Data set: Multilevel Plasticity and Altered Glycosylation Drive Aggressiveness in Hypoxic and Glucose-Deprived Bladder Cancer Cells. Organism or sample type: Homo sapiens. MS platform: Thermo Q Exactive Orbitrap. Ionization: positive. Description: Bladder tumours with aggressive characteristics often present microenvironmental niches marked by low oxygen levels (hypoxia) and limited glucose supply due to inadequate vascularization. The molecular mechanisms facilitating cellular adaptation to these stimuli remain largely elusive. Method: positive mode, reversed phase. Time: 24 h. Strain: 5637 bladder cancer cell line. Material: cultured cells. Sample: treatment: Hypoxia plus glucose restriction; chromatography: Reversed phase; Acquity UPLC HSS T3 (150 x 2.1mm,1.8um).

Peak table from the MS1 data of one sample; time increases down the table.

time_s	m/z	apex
651	474.409	1.0e5
651	134.097	8.8e4
651	90.092	5.7e4
651	90.075	5.3e4
652	496.420	9.7e4
652	155.107	5.5e4
654	700.571	1.7e5
654	138.028	1.5e5
654	144.175	1.4e5
654	150.043	6.4e4
654	111.117	5.4e4
654	302.144	5.2e4
655	211.169	3.2e5
655	163.148	2.3e5
655	181.159	2.1e5
655	175.148	2.0e5
655	227.164	1.3e5
655	408.368	1.1e5
655	210.157	9.8e4
655	364.342	8.1e4
655	507.475	6.7e4
655	121.966	6.2e4
655	115.076	5.0e4
655	134.060	4.9e4
656	349.237	3.3e5
656	478.441	1.2e5
656	458.472	8.6e4
656	530.472	7.5e4
656	123.055	7.3e4
656	178.159	6.5e4
656	454.440	6.3e4
656	597.546	5.9e4
658	190.126	1.7e5
658	472.488	1.0e5
658	462.409	1.0e5
658	758.219	7.4e4
658	214.126	6.2e4
658	148.025	6.0e4
658	135.117	5.7e4
658	139.061	5.1e4
658	130.164	5.0e4
659	136.032	1.2e5
659	116.053	1.1e5
659	130.199	5.6e4
659	171.099	4.9e4
660	172.115	2.4e5
660	466.441	1.1e5
660	103.095	6.6e4
662	136.033	1.3e5
662	111.021	7.9e4
662	555.513	5.6e4
663	118.106	2.9e5
663	613.162	1.1e5
663	488.425	1.0e5
663	608.493	8.1e4
663	495.475	7.9e4
663	159.157	7.8e4
663	216.175	6.2e4
663	150.043	5.7e4
663	514.441	5.5e4
663	125.060	5.5e4
663	117.136	4.6e4
664	482.472	1.8e5
664	612.161	1.6e5
664	189.110	6.9e4
666	585.561	5.7e4
666	617.531	5.3e4
667	480.456	1.1e5
668	536.494	1.8e5
668	561.559	1.1e5
668	521.529	8.1e4
668	687.200	6.6e4
668	603.552	6.2e4
668	511.489	5.7e4
668	199.169	5.4e4
668	130.119	4.7e4
670	109.076	1.5e5
670	502.441	9.4e4
670	582.478	8.4e4
670	485.491	8.0e4
670	600.573	6.6e4
670	174.120	5.9e4
670	131.069	5.2e4
671	188.143	8.7e4
671	516.456	7.8e4
671	155.107	5.8e4
671	590.585	5.2e4
672	450.409	7.7e4
672	178.032	5.4e4
672	137.096	4.4e4
674	569.474	2.0e5
674	538.509	2.0e5
674	540.525	1.4e5
674	625.537	1.2e5
674	306.242	9.1e4
674	180.064	8.3e4
674	555.458	7.3e4
674	493.460	7.1e4
674	560.547	6.4e4
674	528.457	5.4e4
